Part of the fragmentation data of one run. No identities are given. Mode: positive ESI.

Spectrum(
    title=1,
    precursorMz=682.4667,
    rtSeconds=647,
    x=[117.0949,157.1271,175.1384,186.1254,233.1785,375.2378,380.2525,389.2545,409.2703,431.2832,433.2776,438.2895,438.7928,447.2925,460.3023,460.8050,467.3095,467.8099,489.3208,489.8253,491.3192,496.3342,505.3379,518.3461,525.3487,549.3607,563.3765,607.3981,621.4189,665.4439,678.9504,679.4571,680.4680,680.7141,680.9658,682.4664],
    relInt=[939,405,515,383,464,479,474,612,673,749,374,658,405,522,437,470,479,558,449,402,480,418,620,395,464,440,590,592,618,542,565,790,798,815,690,10000]
)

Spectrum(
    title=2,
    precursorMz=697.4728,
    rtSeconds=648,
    x=[117.0940,157.1246,175.1350,361.2194,366.2314,380.2450,389.2527,395.2507,409.2655,419.2588,424.2702,424.7736,438.2883,447.2910,453.2889,453.7936,460.3015,467.3065,467.8099,477.3030,482.3128,482.8115,496.3279,505.3331,511.3330,535.3408,540.3589,563.3716,593.3881,621.4149,651.4279,665.4428,679.4583,695.2283,695.4734,697.4731],
    relInt=[1179,467,768,492,537,757,1177,791,698,572,996,458,647,1105,954,517,451,495,534,638,722,458,656,1111,609,581,623,953,609,803,520,454,803,657,484,10000]
)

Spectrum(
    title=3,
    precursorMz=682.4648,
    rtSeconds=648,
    x=[117.0950,157.1240,175.1356,351.2256,373.2353,375.2349,380.2438,389.2535,402.2607,409.2663,431.2797,433.2780,438.2862,438.7885,447.2898,460.2988,460.8016,467.3127,489.3156,491.3156,496.3296,505.3336,518.3442,525.3450,563.3739,564.3822,607.4026,621.4163,665.4408,666.4407,678.9492,679.4568,680.4634,680.7180,682.4642],
    relInt=[867,340,402,392,466,419,579,710,533,936,617,443,628,329,594,547,392,542,423,644,447,532,332,385,442,375,464,372,611,437,441,773,645,670,10000]
)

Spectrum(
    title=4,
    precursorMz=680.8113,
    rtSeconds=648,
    x=[117.0935,157.1262,175.1358,186.1272,233.1768,373.2375,375.2331,389.2492,402.2589,409.2667,431.2769,431.7834,433.2733,438.2874,447.2918,460.2983,467.3098,489.3182,491.3131,496.3284,505.3313,518.3471,525.3515,549.3570,563.3672,607.4036,621.4158,665.4393,677.4113,677.4524,677.7098,677.9535,678.2064,678.4539,678.6959,678.9442],
    relInt=[5078,2593,4392,2103,2554,2554,2427,3789,2355,2771,3081,2242,2585,2798,4551,2097,2686,2698,3921,1958,3928,2051,1879,2559,3967,2163,3928,2852,3142,6382,10000,8345,5312,5840,3750,2454]
)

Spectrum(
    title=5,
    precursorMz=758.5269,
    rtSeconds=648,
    x=[81.0356,87.0487,99.0846,115.0789,117.0947,133.0885,157.1246,175.1359,233.1742,345.2118,374.2331,403.7518,409.2655,439.2805,447.2889,461.2935,467.3021,490.3122,491.3094,496.3341,505.3355,519.3351,519.8365,577.3762,609.3755,621.4135,679.4518,723.4828,737.4963,754.8275,755.1633,755.5015,755.8397,756.1714,756.4818,756.9953],
    relInt=[2452,3962,6904,2563,10000,2520,5796,8047,4639,2729,2463,2507,2452,2996,3962,4006,3596,4839,2554,2964,2554,3452,2729,2598,2554,4094,4573,2563,3296,2642,6968,5825,2786,3086,5562,3696]
)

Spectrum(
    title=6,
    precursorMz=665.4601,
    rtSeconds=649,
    x=[115.0790,117.0936,157.1259,175.1366,186.1252,313.1982,380.2465,389.2503,409.2662,409.7675,438.2859,438.7925,447.2942,467.3150,467.8081,496.3315,496.8333,505.3305,525.3459,526.3548,554.3654,563.3742,583.3942,621.4145,662.4451,662.7072,662.7836,663.1177,663.1957,663.4492,663.7839],
    relInt=[1787,3740,2312,3726,2720,1938,2240,2240,4458,2039,4336,1759,4128,2563,1680,1844,2484,4651,2893,1837,2203,3130,1874,3000,1794,1896,8506,10000,2003,6777,3152]
)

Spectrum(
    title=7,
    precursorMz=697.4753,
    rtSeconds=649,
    x=[99.0846,115.0793,117.0949,175.1367,313.1998,361.2220,366.2337,380.2488,389.2548,395.2527,409.2706,419.2617,424.2746,431.2848,433.2761,438.2905,447.2898,453.2941,453.7986,467.3109,477.3016,482.3158,496.3296,505.3359,511.3305,525.3494,540.3563,540.8616,563.3755,593.3892,621.4171,651.4285,679.4639,695.2289,695.4742,697.4769],
    relInt=[657,438,1240,489,547,520,458,439,809,569,582,702,799,445,474,483,945,1027,448,629,478,801,579,463,638,424,519,444,648,579,695,577,706,565,477,10000]
)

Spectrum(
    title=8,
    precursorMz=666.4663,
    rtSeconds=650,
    x=[115.0805,117.0964,157.1132,175.1367,186.1279,233.1769,351.2281,380.2485,389.2509,409.2656,438.2874,438.7895,447.2913,448.2968,467.3151,467.8108,496.3282,505.3367,525.3489,525.8560,554.3719,554.8705,563.3796,564.3809,621.4167,663.1158,663.4540],
    relInt=[4715,9285,3015,5451,3371,4501,5045,6755,8113,7728,9489,5057,9549,2719,6767,3122,8053,8930,6043,3597,3930,3741,10000,3110,6641,7626,7374]
)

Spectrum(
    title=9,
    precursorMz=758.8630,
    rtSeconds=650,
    x=[99.0866,115.0789,117.0935,133.0901,157.1256,175.1366,186.1291,233.1787,377.2181,380.2513,389.2511,403.2478,432.2701,435.2587,438.2863,447.2892,461.2910,490.3158,496.3308,505.3347,519.3368,525.3646,548.3580,563.3750,577.3790,577.8763,621.4099,667.4217,679.4526,725.4658,737.5010,755.5070,755.8452,756.1719,756.4964,756.9949],
    relInt=[5444,4409,8418,3594,8818,10000,6670,5220,4172,3655,3831,4111,3389,3979,4468,7573,5254,4231,4570,6538,4482,3801,5088,5918,4023,3994,4453,4304,5000,5430,8892,6538,5591,4172,6479,6655]
)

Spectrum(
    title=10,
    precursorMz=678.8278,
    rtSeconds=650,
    x=[99.0848,115.0801,117.0955,157.1253,175.1358,233.1753,373.2378,375.2399,380.2455,389.2511,402.2595,409.2696,431.2800,433.2765,438.2904,438.7891,447.2934,460.3047,467.3107,489.3237,491.3185,496.3279,505.3313,518.3455,547.3647,549.3618,563.3777,607.4004,621.4161,665.4435],
    relInt=[4800,4707,9372,3900,5905,5917,4124,5958,6190,6797,6312,5896,9861,7889,7082,4739,10000,5302,8712,7062,7698,6487,8900,5322,4073,4535,6838,6581,6732,8248]
)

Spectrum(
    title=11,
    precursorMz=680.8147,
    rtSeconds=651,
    x=[99.0839,117.0949,157.1264,175.1351,233.1786,313.1986,331.2102,373.2398,375.2354,380.2491,389.2515,402.2595,409.2693,431.2829,431.7849,433.2792,438.2897,447.2924,460.3005,467.8108,489.3218,491.3220,505.3340,518.3436,549.3658,563.3807,607.4051,621.4157,665.4450,666.4467,677.4123,677.4588,677.7108,677.9602,678.2128,678.4506],
    relInt=[3625,9092,4690,5557,3682,3972,3042,3469,4448,3418,5430,5161,6689,4924,3071,7144,4998,7812,6040,3083,5259,5122,7520,4321,4500,6382,6719,5815,5034,3574,4329,6772,10000,6816,6069,5083]
)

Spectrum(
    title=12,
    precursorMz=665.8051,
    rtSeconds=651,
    x=[87.0488,115.0797,117.0952,175.1357,186.1264,233.1782,313.2022,351.2222,371.2401,380.2472,389.2510,409.2664,438.2885,438.7956,447.2940,448.2981,467.3123,467.8120,496.3292,496.8306,505.3337,506.3349,525.3530,525.8577,554.3742,563.3794,621.4197,622.4210,662.7912,663.1180,663.4500],
    relInt=[3669,4275,8955,7075,3958,6250,4077,4014,3921,8652,10000,9619,9946,4702,9351,3325,8140,4236,6748,4031,9878,3250,4524,3203,4675,9600,9824,3538,4692,4851,4487]
)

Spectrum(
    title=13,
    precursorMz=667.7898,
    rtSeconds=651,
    x=[117.0953,175.1367,186.1281,215.1471,233.1770,313.2012,331.2115,351.2274,380.2476,380.7469,389.2519,409.2683,409.7712,429.2836,438.2898,438.7905,447.2938,467.3110,467.8106,496.3316,496.8331,505.3351,506.3375,525.3495,525.8533,554.3718,554.8784,563.3762,564.3834,621.4213,622.4218,667.7910],
    relInt=[729,570,401,330,426,485,353,464,669,351,984,898,379,323,1006,371,1076,687,433,726,512,1026,335,485,330,330,329,954,327,842,340,10000]
)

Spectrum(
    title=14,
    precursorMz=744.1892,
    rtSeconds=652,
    x=[99.0850,115.0792,117.0964,133.0890,157.1271,175.1363,177.1164,351.2277,381.2371,389.2464,409.2724,410.2585,438.2887,439.2764,447.2899,449.2715,467.3087,468.3013,496.3290,497.3202,505.3344,525.3498,526.3387,555.3659,563.3765,565.3558,621.4164,623.3991,679.4582,681.4478,737.5047,739.4808,740.4935,740.8300,741.1633,741.4965],
    relInt=[5918,3633,10000,3442,4966,8408,3723,3755,3970,5952,3677,5034,4575,4653,6904,4282,5181,5571,4216,4766,4866,3745,4741,3486,3508,4541,4619,3655,6064,4048,4541,4080,7144,4160,5415,5044]
)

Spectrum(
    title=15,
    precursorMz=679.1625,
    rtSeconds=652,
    x=[99.0850,115.0790,117.0956,157.1248,175.1349,233.1783,313.2011,371.2413,373.2380,375.2357,380.2484,389.2532,402.2610,409.2686,431.2814,433.2768,438.2904,438.7895,447.2946,460.3015,467.3105,489.3239,491.3206,505.3351,518.3446,549.3642,563.3784,607.3977,621.4118,665.4459,677.4108,677.4562],
    relInt=[3987,3374,9917,3663,3724,4181,3219,3282,4057,3599,5455,5524,6282,6781,6804,7414,7192,3668,9489,7680,6065,5555,6848,7814,3879,3979,7198,5114,5680,5516,7758,10000]
)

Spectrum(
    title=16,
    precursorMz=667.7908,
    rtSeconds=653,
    x=[117.0946,157.1072,157.1255,175.1361,186.1280,233.1771,313.2009,331.2110,351.2267,371.2405,380.2487,380.7505,389.2523,409.2701,409.7699,438.2903,438.7917,447.2931,467.3103,467.8112,496.3305,496.8356,505.3343,506.3411,525.3549,563.3780,564.3841,621.4210,622.4225,667.7914],
    relInt=[779,292,305,482,325,336,319,493,313,370,671,312,931,996,460,750,357,1179,928,470,534,467,928,293,501,841,294,878,300,10000]
)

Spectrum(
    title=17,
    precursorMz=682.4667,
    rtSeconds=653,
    x=[99.0853,117.0944,157.1062,157.1251,175.1358,233.1767,373.2417,375.2360,380.2469,389.2519,402.2614,409.2693,431.2830,433.2819,438.2929,447.2938,460.3024,467.3123,489.3240,491.3191,496.3282,505.3341,518.3450,525.3504,547.3622,549.3607,563.3778,607.4037,621.4191,622.4216,665.4462,666.4493,679.4578,680.4623,680.9644,682.4664],
    relInt=[270,563,255,297,353,300,283,330,400,471,398,409,358,396,413,863,547,391,352,379,273,405,324,251,301,356,405,261,466,253,613,283,720,466,318,10000]
)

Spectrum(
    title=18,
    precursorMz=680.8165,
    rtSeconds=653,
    x=[87.0503,117.0956,175.1358,233.1779,313.2018,371.2385,373.2378,375.2371,380.2507,389.2539,402.2629,409.2682,431.2835,433.2783,438.2905,447.2956,460.3044,489.3212,491.3234,496.3297,505.3351,549.3627,563.3779,607.4034,621.4210,665.4437,666.4525,677.4117,677.4558,677.7061,677.9610,678.2086,678.4507],
    relInt=[3963,8881,8293,4165,4112,3733,3990,4859,3733,6490,5077,5411,8399,8362,7232,9963,5801,4138,5870,3812,6702,5764,7439,6511,6527,6405,4120,6007,6591,6490,10000,4708,6060]
)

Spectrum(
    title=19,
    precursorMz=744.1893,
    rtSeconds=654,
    x=[99.0855,115.0792,117.0948,157.1250,175.1359,186.1284,233.1782,333.1913,381.2398,388.2465,389.2524,409.2664,410.2608,438.2878,438.7976,439.2817,447.2924,449.2762,467.3096,468.2981,496.3300,497.3262,505.3313,526.3486,555.3632,563.3788,584.3823,584.8862,621.4159,623.3998,679.4585,680.4650,681.4415,737.5056,739.4937,740.4896],
    relInt=[2847,2595,10000,3943,5586,3030,4316,2480,2490,2654,6982,4038,5269,4490,2480,5952,4895,2808,3145,2549,2673,4290,5229,3943,4297,4500,2703,2461,3452,3328,5288,3000,3442,3999,3596,4470]
)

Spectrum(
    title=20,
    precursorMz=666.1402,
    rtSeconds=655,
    x=[117.0954,157.1079,157.1247,175.1363,186.1281,233.1781,313.2000,331.2138,351.2273,371.2418,380.2474,389.2554,409.2715,409.7697,429.2846,438.2892,438.7927,439.2921,447.2933,448.2990,467.3131,467.8131,496.3332,505.3377,506.3347,525.3526,525.8566,554.3760,563.3780,621.4203,622.4232],
    relInt=[6167,3037,3169,4453,2542,3010,3120,2690,3096,3323,4846,6958,5791,3240,1934,6704,3484,1971,10000,2856,6289,3735,4709,8369,2593,3872,2488,3264,7588,7812,2354]
)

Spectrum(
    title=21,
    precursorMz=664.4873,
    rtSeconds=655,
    x=[87.0489,99.0856,117.0950,157.1070,157.1271,175.1370,186.1275,233.1762,313.1990,331.2131,351.2261,371.2437,380.2474,380.7481,389.2543,409.2676,409.7723,429.2841,438.2900,438.7914,447.2935,448.2983,467.3132,467.8145,496.3322,496.8321,505.3358,506.3404,525.3520,554.3729,563.3783,583.3926,621.4202,622.4266],
    relInt=[1781,1663,4866,2495,1841,4690,2539,2374,3318,2046,2424,2720,4482,1812,6714,5996,1935,1613,6455,4167,10000,2242,5386,2778,4683,2649,6904,2021,2727,2590,6406,1663,6465,1741]
)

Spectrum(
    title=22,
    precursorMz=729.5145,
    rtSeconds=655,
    x=[87.0469,99.0869,117.0952,133.0878,157.1243,175.1362,186.1264,233.1775,380.2496,388.2476,389.2499,405.2498,409.2687,417.2674,438.2889,446.2871,446.7888,447.2952,453.2976,463.2893,467.3098,475.3056,496.3331,504.3324,505.3375,521.3307,525.3508,533.3497,563.3777,579.3726,621.4199,679.4614,695.4536,726.4973,727.4746,727.9766],
    relInt=[4575,5400,8193,4744,4968,9658,4509,6802,6279,6211,7891,4116,5542,5229,5542,7065,4443,10000,4548,5610,5952,7339,4783,6816,6187,5371,4587,4771,7339,4521,6646,8062,5542,6816,7798,6948]
)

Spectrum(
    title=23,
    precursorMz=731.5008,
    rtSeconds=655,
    x=[117.0942,157.1098,157.1241,165.1034,175.1377,186.1269,347.2062,359.2249,380.2493,388.2456,389.2518,405.2499,409.2682,417.2661,438.2900,446.2869,446.7943,447.2926,460.3054,467.3103,467.8119,475.3109,496.3301,504.3263,504.8319,505.3362,521.3235,533.3516,562.3665,563.3778,621.4156,637.4143,679.4631,695.4579,727.9738,731.5016],
    relInt=[895,382,393,440,579,369,362,373,453,531,652,511,736,612,752,667,423,619,413,529,396,695,603,599,507,707,373,802,373,741,602,388,622,554,394,10000]
)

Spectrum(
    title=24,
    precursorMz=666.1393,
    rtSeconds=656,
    x=[87.0497,115.0798,117.0948,157.1252,175.1353,186.1258,233.1777,313.2017,331.2084,351.2256,371.2415,380.2477,389.2523,409.2678,409.7675,438.2891,438.7907,447.2930,448.2967,467.3082,467.8133,496.3287,496.8295,505.3347,506.3383,525.3521,554.3741,563.3752,564.3777,621.4150,622.4199],
    relInt=[2749,2306,7432,2583,5518,2427,2615,3738,2097,2617,3018,5776,7388,6040,2111,8271,3354,10000,2908,7227,2998,4348,2330,9673,2355,3350,2910,7529,2583,7891,3252]
)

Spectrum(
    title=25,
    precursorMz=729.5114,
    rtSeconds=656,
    x=[87.0483,99.0843,115.0796,117.0957,133.0888,157.1253,165.1041,175.1359,233.1774,313.2007,371.2436,389.2537,405.2438,409.2674,417.2646,438.2912,446.2896,447.2957,463.2879,467.3105,475.3046,496.3292,504.3269,505.3363,511.3363,525.3484,533.3478,562.3718,563.3762,621.4197,637.4196,679.4597,695.4534,726.1583,727.4758,727.9799],
    relInt=[3271,5557,4780,8633,3660,7124,3745,10000,7114,3745,3379,5986,5542,4617,6084,5757,6748,7783,4155,5391,5781,3779,7266,7759,3293,4424,5503,3811,7300,6909,5381,7998,7598,3757,7051,4919]
)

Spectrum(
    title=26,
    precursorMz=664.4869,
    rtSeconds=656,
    x=[117.0957,157.1071,157.1255,175.1352,186.1272,233.1771,313.2022,331.2119,342.2226,351.2280,371.2408,380.2489,389.2513,409.2674,409.7713,429.2837,438.2888,438.7915,447.2920,448.2968,467.3102,467.8107,496.3329,496.8319,505.3337,506.3369,525.3510,525.8528,554.3733,563.3763,564.3768,583.3950,621.4200,622.4225],
    relInt=[6016,2434,2089,4458,2893,2191,2688,2607,2338,3230,2937,5518,7632,6606,3037,2026,9219,3477,10000,2126,5649,2727,4768,2483,7231,1881,4844,1740,3003,7319,2893,1995,7568,2476]
)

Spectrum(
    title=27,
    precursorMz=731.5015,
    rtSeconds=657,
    x=[115.0790,117.0949,157.1255,175.1356,186.1268,347.2043,359.2241,380.2454,388.2460,389.2524,405.2450,409.2690,417.2654,424.2741,438.2887,446.2871,447.2937,467.3094,467.8136,475.3093,504.3282,504.8265,505.3316,525.3513,533.3477,533.8469,562.3720,563.3783,621.4193,622.4166,637.4156,679.4595,695.4578,729.4889,729.7327,731.4989],
    relInt=[357,695,468,850,363,460,325,439,614,644,350,735,605,368,715,724,799,467,498,656,601,358,617,326,415,370,587,586,591,362,438,659,365,324,388,10000]
)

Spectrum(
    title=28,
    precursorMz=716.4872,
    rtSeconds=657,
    x=[117.0955,157.1266,175.1357,233.1769,313.1999,366.2366,389.2527,395.2509,409.2689,419.2629,424.2747,438.2903,447.2942,453.2946,467.3090,467.8119,477.3027,482.3154,482.8162,496.3295,505.3352,511.3353,511.8391,535.3401,540.3568,563.3778,621.4244,651.4278,679.4648,709.4689,713.9792,714.2361,714.4843,714.7384,714.9782,716.4907],
    relInt=[693,451,496,466,456,381,651,489,582,598,660,494,511,692,479,367,463,814,363,597,722,496,370,358,336,420,608,475,503,342,941,1399,1141,849,647,10000]
)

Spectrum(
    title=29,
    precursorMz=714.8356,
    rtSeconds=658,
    x=[99.0853,117.0951,157.1250,175.1347,186.1276,233.1775,351.2259,361.2179,380.2470,389.2495,395.2522,409.2664,419.2614,424.2712,424.7720,438.2873,447.2942,453.2908,453.7983,467.3023,477.3030,482.3130,496.3282,505.3297,511.3344,535.3452,540.3498,563.3763,569.3819,569.8831,593.3842,621.4197,651.4235,667.7923,679.4609,709.4716],
    relInt=[4795,10000,6563,7744,3171,5705,3797,3459,3670,5674,4518,5050,4074,4984,4254,6681,9863,4624,3428,3987,6861,5559,6246,7359,5186,5451,4391,6812,3331,3406,4711,7035,5134,3384,8272,4975]
)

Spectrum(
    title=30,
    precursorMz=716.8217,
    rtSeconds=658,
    x=[99.0850,117.0945,175.1353,186.1256,361.2166,366.2332,380.2484,389.2529,395.2550,409.2673,419.2628,424.2761,424.7724,438.2868,447.2923,453.2957,453.7946,467.3102,477.3029,482.3155,496.3297,505.3331,511.3336,525.3531,540.3533,563.3776,593.3849,621.4189,679.4577,709.4686,713.9854,714.2324,714.4821,714.7303,714.9818,716.8224],
    relInt=[521,799,493,458,466,478,510,542,963,527,484,816,449,615,844,696,472,548,534,783,622,742,514,728,433,531,438,572,711,686,878,1179,1299,780,708,10000]
)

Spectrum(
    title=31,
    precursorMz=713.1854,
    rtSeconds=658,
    x=[99.0852,117.0952,157.1074,157.1259,172.1116,175.1349,186.1266,233.1756,361.2213,366.2312,380.2480,389.2504,395.2520,409.2695,409.7650,419.2610,424.2767,431.2789,438.2874,447.2907,453.2962,453.7957,467.3071,477.3018,482.3123,496.3311,505.3333,511.3428,535.3409,540.3522,563.3781,593.3842,621.4181,651.4271,679.4675,709.4684],
    relInt=[4812,10000,3625,4072,3789,7783,3398,3962,3152,3398,5811,4492,3635,4055,3022,5122,5205,2905,4995,6475,7500,3169,4219,5107,7041,5107,5298,4329,4019,4209,4841,3223,6738,5195,6025,4922]
)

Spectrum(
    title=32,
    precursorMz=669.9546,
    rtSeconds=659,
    x=[666.6992,666.7740,666.9488,667.1089,667.4547,667.7901,668.1245],
    relInt=[243,253,234,398,8423,10000,5854]
)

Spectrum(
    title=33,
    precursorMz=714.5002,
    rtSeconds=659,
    x=[99.0836,115.0784,117.0939,157.1244,175.1363,186.1269,233.1785,361.2199,366.2333,380.2481,389.2514,395.2520,409.2663,419.2597,424.2716,438.2902,447.2922,453.2934,467.3096,477.3005,482.3121,482.8150,496.3279,505.3283,511.3374,535.3439,540.3597,563.3732,569.8811,593.3826,621.4126,651.4297,679.4523,680.4586,709.4655,710.4734],
    relInt=[4626,6496,10000,5327,9373,5261,4282,7272,4516,5294,8097,6661,4827,7508,8009,7849,8916,6760,4772,7530,8119,3925,5792,8163,6381,5974,5737,8817,4549,6507,7195,5182,9241,5127,7552,3936]
)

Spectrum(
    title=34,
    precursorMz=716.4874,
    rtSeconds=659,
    x=[99.0839,117.0952,157.1241,233.1766,366.2307,389.2510,395.2516,409.2684,419.2595,424.2711,438.2883,438.7890,447.2935,453.2944,467.3090,467.8112,477.3034,482.3124,496.3294,496.8306,505.3322,511.3355,535.3464,540.3563,563.3734,593.3842,621.4169,651.4266,679.4586,709.4685,713.9816,714.2308,714.4850,714.7372,714.9827,716.4867],
    relInt=[361,564,291,369,389,490,477,410,503,552,385,305,525,419,322,297,406,573,460,299,509,460,396,299,381,349,555,332,341,483,538,764,861,458,335,10000]
)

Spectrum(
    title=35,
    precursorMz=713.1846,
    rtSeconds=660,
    x=[99.0845,115.0792,117.0949,175.1356,186.1265,233.1790,361.2181,380.2472,389.2492,395.2547,402.2615,409.2657,419.2628,424.2733,438.2866,447.2925,453.2946,453.7955,467.3071,477.3017,482.3144,482.8194,496.3317,505.3329,511.3352,511.8342,525.3529,540.3549,554.3735,563.3762,569.3765,593.3898,621.4141,651.4271,679.4564,709.4687],
    relInt=[6670,4287,8706,10000,4624,6089,4929,5723,6753,4216,3931,7354,4441,7412,8745,9707,8872,3799,7578,5293,6821,4817,4470,7261,5854,4746,5063,6641,4470,6465,4001,6499,8003,7280,8105,9023]
)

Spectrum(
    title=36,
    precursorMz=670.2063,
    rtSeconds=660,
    x=[666.7015,666.7699,667.1053,667.1968,667.4542,667.7894,668.1234,668.4577],
    relInt=[246,271,288,204,8394,10000,6650,3132]
)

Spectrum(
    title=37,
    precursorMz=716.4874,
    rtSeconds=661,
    x=[117.0947,157.1249,175.1352,233.1786,361.2199,366.2289,380.2481,389.2487,395.2523,409.2684,419.2599,424.2717,424.7748,438.2889,447.2901,453.2938,467.3109,467.8122,477.3019,482.3136,505.3305,511.3300,525.3532,535.3414,540.3552,563.3747,593.3839,621.4140,651.4280,679.4527,709.4659,713.9819,714.2296,714.4799,714.7335,716.4869],
    relInt=[490,297,373,329,396,319,354,487,325,412,415,439,327,600,586,658,535,316,428,462,481,386,299,336,308,357,407,383,322,423,534,634,872,788,453,10000]
)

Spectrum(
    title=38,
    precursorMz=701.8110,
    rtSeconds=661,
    x=[99.0846,117.0944,157.1246,175.1362,186.1265,226.9523,373.2398,375.2371,380.2462,389.2491,402.2582,409.2656,431.2762,433.2766,438.2888,447.2931,460.3040,460.8069,467.3090,489.3218,496.3274,505.3360,518.3462,525.3507,549.3604,563.3733,576.3832,607.3997,621.4111,665.4409,679.4564,698.4601,698.9576,699.2183,699.4724,701.8130],
    relInt=[406,599,403,612,435,611,490,444,580,521,519,845,783,751,500,598,695,381,613,585,505,526,460,547,372,495,457,434,639,669,598,456,532,370,488,10000]
)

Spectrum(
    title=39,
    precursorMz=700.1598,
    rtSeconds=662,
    x=[87.0487,117.0953,157.1242,175.1354,186.1258,226.9520,233.1758,373.2409,375.2359,389.2495,402.2616,409.2686,431.2758,433.2794,438.2888,447.2899,460.2939,467.3085,489.3195,496.3271,496.8308,505.3348,549.3562,554.3745,563.3715,576.3854,607.3911,621.4153,665.4356,679.4537,696.9557,697.1367,698.4537],
    relInt=[2886,6289,3918,5601,3333,4204,3540,3884,4089,4856,3289,4319,2957,5576,3689,6748,3586,4629,4421,3289,3127,5132,3962,3059,4868,4021,2966,4778,4272,6206,2876,2966,10000]
)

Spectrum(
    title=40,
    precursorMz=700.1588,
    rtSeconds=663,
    x=[87.0481,115.0785,117.0940,157.1256,175.1356,186.1259,233.1753,313.1960,375.2387,380.2473,389.2502,402.2604,409.2673,431.2778,433.2769,438.2864,447.2899,460.2990,460.8032,467.3029,489.3157,489.8237,491.3152,496.3283,505.3310,525.3462,549.3591,554.3710,563.3734,607.4012,621.4160,665.4435,679.4567,680.4630,696.7082,698.4517],
    relInt=[3789,4016,9922,3950,7349,5942,5454,3616,3625,4360,6406,3625,6548,6895,7241,3896,10000,6343,4146,3594,4502,3367,3496,3635,6016,3420,4470,3875,5161,4448,5117,4297,6484,3550,3777,6772]
)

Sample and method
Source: Mus musculus
Mass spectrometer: impact
Sample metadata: time: day 0 post-infection; treatment: Trypanosoma cruzi infection (CL+Luc); infection phase: pre; health: Chagas disease (infected); extract: 50% methanol; method: LC-MS C18 positive ESI, maXis Impact; material: feces; latitude and longitude as deposited: 32.84 N, 117.26 W
Tags: Chagas, fecal, Trypanosoma cruzi
